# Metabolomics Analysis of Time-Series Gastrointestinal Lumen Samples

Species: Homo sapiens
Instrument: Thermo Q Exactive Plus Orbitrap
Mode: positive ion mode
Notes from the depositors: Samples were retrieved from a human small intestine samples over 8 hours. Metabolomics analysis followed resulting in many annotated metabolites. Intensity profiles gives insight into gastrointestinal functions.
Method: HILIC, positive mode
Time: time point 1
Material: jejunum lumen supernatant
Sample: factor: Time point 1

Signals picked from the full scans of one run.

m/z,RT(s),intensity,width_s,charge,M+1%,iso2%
72.081,153,2.0e5,18,-,-,-
74.097,154,1.9e6,3,-,-,-
336.166,155,2.0e5,11,-,-,-
166.098,155,1.7e5,67,-,-,-
92.037,155,2.6e5,3,-,-,-
308.135,155,2.9e5,9,-,-,-
402.359,156,6.9e5,3,1,27,-
103.956,156,1.6e5,27,-,-,-
74.097,156,2.1e6,2,-,-,-
124.076,156,6.5e5,5,1,5,-
89.060,157,2.1e5,80,-,-,-
60.045,158,9.2e5,6,-,-,-
72.081,158,1.8e5,5,-,-,-
102.055,158,2.4e5,4,-,-,-
77.039,159,1.7e6,7,-,-,-
88.112,159,8.7e5,1,-,-,-
214.032,159,5.7e5,2,-,-,-
214.145,159,4.5e5,6,-,-,-
102.128,159,1.3e6,6,-,-,-
214.068,159,1.6e5,7,-,-,-
273.254,160,1.9e5,37,-,-,-
184.112,160,1.4e5,2,-,-,-
163.133,160,1.1e6,8,-,-,-
109.029,160,1.3e5,3,-,-,-
214.034,161,6.8e5,3,-,-,-
142.159,161,4.7e5,10,-,-,-
142.004,161,1.8e5,7,-,-,-
142.997,161,1.7e5,11,-,-,-
214.117,161,1.5e5,4,-,-,-
88.112,161,9.7e5,2,-,-,-
208.170,161,1.3e5,11,-,-,-
198.177,161,2.3e5,7,-,-,-
102.128,162,1.3e6,11,-,-,-
88.112,162,9.9e5,6,-,-,-
214.030,163,4.1e5,2,-,-,-
289.093,164,2.2e5,10,-,-,-
74.097,164,2.0e6,2,-,-,-
174.092,165,7.3e5,3,1,13,-
214.113,165,1.5e5,13,-,-,-
214.064,165,1.4e5,2,-,-,-
127.039,166,5.9e5,9,-,-,-
100.079,166,1.6e5,8,-,-,-
385.380,167,7.5e5,3,1,27,-
60.045,167,8.2e5,7,-,-,-
214.148,167,6.6e5,17,-,-,-
214.030,167,4.6e5,2,-,-,-
214.116,167,1.3e5,1,-,-,-
88.112,168,8.7e5,4,-,-,-
178.123,168,1.5e5,9,-,-,-
199.108,168,7.7e5,5,-,-,-
74.097,168,1.9e6,4,-,-,-
77.039,169,1.6e6,3,1,7,-
340.260,169,3.2e5,9,-,-,-
214.150,169,4.1e5,5,-,-,-
136.112,169,3.5e5,10,-,-,-
196.181,169,1.7e5,15,-,-,-
77.039,169,1.6e6,2,-,-,-
198.177,170,2.5e5,6,-,-,-
74.097,171,1.8e6,2,-,-,-
144.982,171,1.2e6,9,-,-,-
60.045,171,8.5e5,7,-,-,-
61.040,172,6.9e5,15,-,-,-
102.128,173,1.3e6,4,-,-,-
144.983,173,1.2e6,18,-,-,-
88.112,173,8.5e5,6,-,-,-
338.179,173,1.8e5,3,-,-,-
72.081,174,2.0e5,26,-,-,-
214.068,174,1.6e5,11,-,-,-
215.070,174,2.6e5,3,-,-,-
371.364,174,2.4e5,4,1,14,-
238.147,174,2.3e5,3,-,-,-
210.115,174,1.7e5,3,-,-,-
214.031,175,5.6e5,6,-,-,-
214.145,175,4.9e5,5,-,-,-
327.048,175,1.6e5,8,-,-,-
214.102,176,8.7e5,4,-,-,-
121.072,176,1.0e6,4,-,-,-
274.123,176,7.6e5,4,1,11,-
235.061,176,6.4e5,13,-,-,-
311.074,176,2.0e6,36,1,15,-
102.128,176,1.3e6,4,-,-,-
253.071,176,2.8e5,32,-,-,-
398.375,176,2.0e5,6,-,-,-
289.093,176,1.6e5,8,-,-,-
62.043,177,5.2e5,5,-,-,-
62.037,177,3.6e5,5,-,-,-
84.064,177,3.3e5,45,-,-,-
74.097,178,1.8e6,3,-,-,-
274.275,178,6.2e5,4,1,15,-
109.029,178,4.7e5,16,-,-,-
204.087,178,1.9e5,4,-,-,-
182.191,178,6.4e5,4,1,17,-
288.109,178,2.2e5,17,-,-,-
244.134,178,1.5e5,4,-,-,-
102.128,179,1.2e6,3,-,-,-
199.108,180,3.4e5,6,-,-,-
198.177,180,2.4e5,4,-,-,-
212.129,180,1.1e6,4,1,14,-
376.191,181,1.8e5,9,-,-,-
88.112,181,9.1e5,10,-,-,-
